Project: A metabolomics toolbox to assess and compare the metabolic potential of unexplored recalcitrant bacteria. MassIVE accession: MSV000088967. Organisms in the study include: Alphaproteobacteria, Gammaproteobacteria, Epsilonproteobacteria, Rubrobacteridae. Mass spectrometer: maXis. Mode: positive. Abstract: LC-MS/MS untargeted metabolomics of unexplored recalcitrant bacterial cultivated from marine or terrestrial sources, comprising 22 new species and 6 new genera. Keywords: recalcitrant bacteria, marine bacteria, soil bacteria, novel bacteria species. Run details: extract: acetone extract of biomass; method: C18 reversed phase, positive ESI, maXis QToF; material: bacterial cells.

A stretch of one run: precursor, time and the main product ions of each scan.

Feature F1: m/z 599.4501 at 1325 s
[90.977, 59]
[226.951, 119]
[596.892, 95]
[597.398, 58]
[597.898, 91]
[599.449, 999]

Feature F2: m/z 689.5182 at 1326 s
[226.953, 95]
[686.957, 156]
[687.459, 110]
[689.517, 999]

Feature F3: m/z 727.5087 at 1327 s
[226.952, 30]
[662.427, 21]
[727.508, 999]

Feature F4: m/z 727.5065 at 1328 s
[226.953, 14]
[727.508, 999]

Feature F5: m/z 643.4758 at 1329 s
[90.977, 15]
[226.951, 15]
[371.291, 21]
[640.918, 92]
[641.424, 143]
[641.924, 103]
[643.476, 999]

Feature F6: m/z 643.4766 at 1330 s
[90.977, 11]
[371.291, 22]
[610.406, 11]
[640.919, 65]
[641.422, 102]
[641.924, 73]
[643.477, 999]

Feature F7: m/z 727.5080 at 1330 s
[726.814, 13]
[727.152, 21]
[727.454, 21]
[727.507, 999]

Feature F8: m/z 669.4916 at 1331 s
[226.952, 47]
[669.491, 999]

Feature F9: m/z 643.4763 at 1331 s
[158.964, 13]
[226.952, 17]
[371.291, 11]
[610.405, 15]
[640.918, 82]
[641.423, 106]
[641.927, 78]
[643.476, 999]

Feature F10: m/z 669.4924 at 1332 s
[226.952, 58]
[667.490, 42]
[669.491, 999]

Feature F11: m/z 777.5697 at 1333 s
[90.977, 74]
[226.951, 106]
[775.521, 49]
[775.588, 107]
[777.571, 999]

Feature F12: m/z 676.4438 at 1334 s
[90.977, 52]
[226.952, 63]
[265.963, 42]
[640.416, 64]
[640.912, 41]
[641.423, 49]
[642.433, 72]
[642.935, 35]
[673.948, 41]
[674.447, 45]
[676.446, 999]

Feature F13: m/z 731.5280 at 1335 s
[90.977, 30]
[226.953, 26]
[698.460, 31]
[728.970, 64]
[729.010, 39]
[729.474, 119]
[729.978, 61]
[731.528, 999]

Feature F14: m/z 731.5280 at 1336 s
[90.977, 13]
[226.952, 10]
[698.458, 11]
[698.961, 11]
[728.971, 28]
[729.476, 47]
[729.975, 32]
[731.528, 999]

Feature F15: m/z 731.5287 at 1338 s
[226.952, 8]
[256.962, 9]
[698.459, 6]
[728.970, 19]
[729.476, 20]
[729.974, 11]
[731.528, 999]

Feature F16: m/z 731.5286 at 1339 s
[226.951, 8]
[256.961, 7]
[699.465, 7]
[728.969, 19]
[729.473, 18]
[729.975, 19]
[731.528, 999]

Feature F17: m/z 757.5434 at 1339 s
[90.977, 16]
[184.074, 31]
[226.953, 22]
[757.543, 999]

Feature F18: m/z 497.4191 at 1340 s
[90.977, 285]
[158.965, 278]
[226.952, 695]
[495.323, 38]
[495.402, 38]
[497.418, 999]

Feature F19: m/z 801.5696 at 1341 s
[90.977, 34]
[120.988, 23]
[226.952, 82]
[731.527, 30]
[801.570, 999]

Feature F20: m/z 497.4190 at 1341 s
[90.977, 155]
[158.964, 164]
[226.952, 440]
[497.418, 999]

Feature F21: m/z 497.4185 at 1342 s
[90.977, 60]
[158.964, 67]
[226.952, 195]
[497.418, 999]

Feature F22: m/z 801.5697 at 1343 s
[90.977, 23]
[226.952, 35]
[256.963, 16]
[801.570, 999]

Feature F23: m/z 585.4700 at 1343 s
[226.952, 50]
[585.470, 999]

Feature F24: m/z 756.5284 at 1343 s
[90.977, 38]
[184.074, 26]
[226.953, 52]
[756.529, 999]

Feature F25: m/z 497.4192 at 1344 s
[90.977, 47]
[158.965, 64]
[226.952, 184]
[227.956, 8]
[497.418, 999]

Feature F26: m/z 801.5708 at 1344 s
[90.977, 14]
[226.952, 58]
[362.928, 12]
[801.570, 999]

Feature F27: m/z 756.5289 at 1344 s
[90.977, 29]
[226.952, 43]
[756.529, 999]

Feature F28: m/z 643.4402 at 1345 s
[226.950, 37]
[233.077, 31]
[610.405, 66]
[610.904, 29]
[611.414, 56]
[611.918, 58]
[612.414, 35]
[640.917, 49]
[641.422, 116]
[641.926, 100]
[643.439, 999]

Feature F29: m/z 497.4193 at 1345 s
[90.977, 65]
[158.965, 76]
[226.953, 234]
[497.419, 999]

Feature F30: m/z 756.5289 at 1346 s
[90.977, 18]
[184.075, 16]
[226.952, 35]
[756.529, 999]

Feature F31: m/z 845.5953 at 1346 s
[90.977, 21]
[226.952, 39]
[233.076, 28]
[643.429, 50]
[644.432, 19]
[775.557, 46]
[776.558, 30]
[779.410, 18]
[845.597, 999]

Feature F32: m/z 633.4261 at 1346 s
[90.977, 266]
[158.965, 86]
[226.952, 631]
[294.940, 58]
[307.262, 27]
[362.927, 190]
[430.915, 70]
[631.411, 70]
[631.502, 28]
[631.913, 70]
[633.426, 999]

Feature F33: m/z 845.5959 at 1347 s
[90.977, 19]
[226.952, 26]
[233.077, 30]
[643.431, 52]
[644.436, 22]
[775.561, 13]
[779.410, 16]
[845.597, 999]

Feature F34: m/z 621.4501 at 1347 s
[211.094, 44]
[226.953, 34]
[589.400, 25]
[619.438, 143]
[619.915, 71]
[621.450, 999]

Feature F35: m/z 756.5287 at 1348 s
[90.977, 17]
[226.952, 31]
[754.550, 26]
[756.529, 999]

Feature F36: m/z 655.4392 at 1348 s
[653.425, 63]
[653.927, 56]
[655.439, 999]

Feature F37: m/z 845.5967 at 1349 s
[90.977, 16]
[226.951, 30]
[233.077, 29]
[643.431, 22]
[843.598, 11]
[845.595, 999]

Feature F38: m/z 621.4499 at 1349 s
[211.094, 51]
[226.951, 72]
[313.180, 76]
[553.388, 67]
[589.402, 68]
[589.902, 48]
[619.413, 120]
[619.441, 215]
[619.911, 106]
[621.449, 999]

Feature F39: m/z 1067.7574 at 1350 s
[226.951, 26]
[843.546, 24]
[1065.739, 64]
[1067.757, 999]

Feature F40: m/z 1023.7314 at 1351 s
[158.964, 17]
[226.952, 17]
[799.521, 17]
[1021.716, 64]
[1023.731, 999]

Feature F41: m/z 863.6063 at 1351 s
[90.977, 18]
[226.952, 29]
[861.562, 27]
[863.607, 999]

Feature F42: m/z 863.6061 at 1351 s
[90.977, 15]
[158.965, 11]
[226.952, 26]
[430.914, 12]
[861.570, 15]
[863.606, 999]

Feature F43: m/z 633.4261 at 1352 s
[90.976, 95]
[158.964, 25]
[226.952, 272]
[294.940, 23]
[362.928, 70]
[430.914, 18]
[633.427, 999]

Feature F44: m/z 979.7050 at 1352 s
[90.977, 28]
[226.952, 22]
[977.686, 62]
[979.706, 999]

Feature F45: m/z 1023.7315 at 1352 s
[90.977, 27]
[226.953, 33]
[799.513, 20]
[1021.716, 57]
[1023.732, 999]

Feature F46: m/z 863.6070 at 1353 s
[90.977, 10]
[226.953, 15]
[362.926, 5]
[551.302, 10]
[863.606, 999]

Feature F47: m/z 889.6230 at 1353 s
[90.977, 12]
[226.952, 29]
[551.304, 24]
[887.628, 20]
[889.623, 999]

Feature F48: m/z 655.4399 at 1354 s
[309.278, 9]
[620.922, 9]
[621.925, 9]
[652.946, 9]
[655.440, 999]

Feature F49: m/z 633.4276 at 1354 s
[90.977, 114]
[158.964, 27]
[226.952, 264]
[227.955, 13]
[294.940, 15]
[362.927, 65]
[430.912, 20]
[599.416, 11]
[633.426, 999]

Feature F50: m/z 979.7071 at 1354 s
[90.977, 31]
[158.964, 26]
[226.952, 49]
[977.690, 66]
[979.704, 999]

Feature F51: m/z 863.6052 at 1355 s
[226.951, 11]
[551.303, 11]
[863.606, 999]

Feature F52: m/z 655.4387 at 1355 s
[309.280, 11]
[621.428, 19]
[655.439, 999]

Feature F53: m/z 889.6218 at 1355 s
[226.950, 26]
[551.303, 16]
[889.623, 999]

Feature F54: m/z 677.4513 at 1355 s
[226.952, 17]
[309.280, 18]
[642.432, 11]
[643.436, 12]
[644.423, 9]
[675.439, 10]
[677.453, 999]

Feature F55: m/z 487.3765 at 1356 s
[487.375, 999]

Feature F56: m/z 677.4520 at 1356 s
[226.952, 10]
[309.281, 14]
[643.438, 13]
[643.938, 16]
[677.453, 999]

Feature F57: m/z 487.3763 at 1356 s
[487.374, 999]

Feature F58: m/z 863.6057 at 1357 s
[90.977, 9]
[226.953, 17]
[551.303, 13]
[863.607, 999]

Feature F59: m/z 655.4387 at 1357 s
[90.977, 10]
[385.306, 22]
[521.281, 13]
[621.427, 16]
[652.946, 14]
[653.440, 15]
[655.440, 999]

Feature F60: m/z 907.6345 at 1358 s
[90.978, 14]
[905.597, 17]
[907.633, 999]
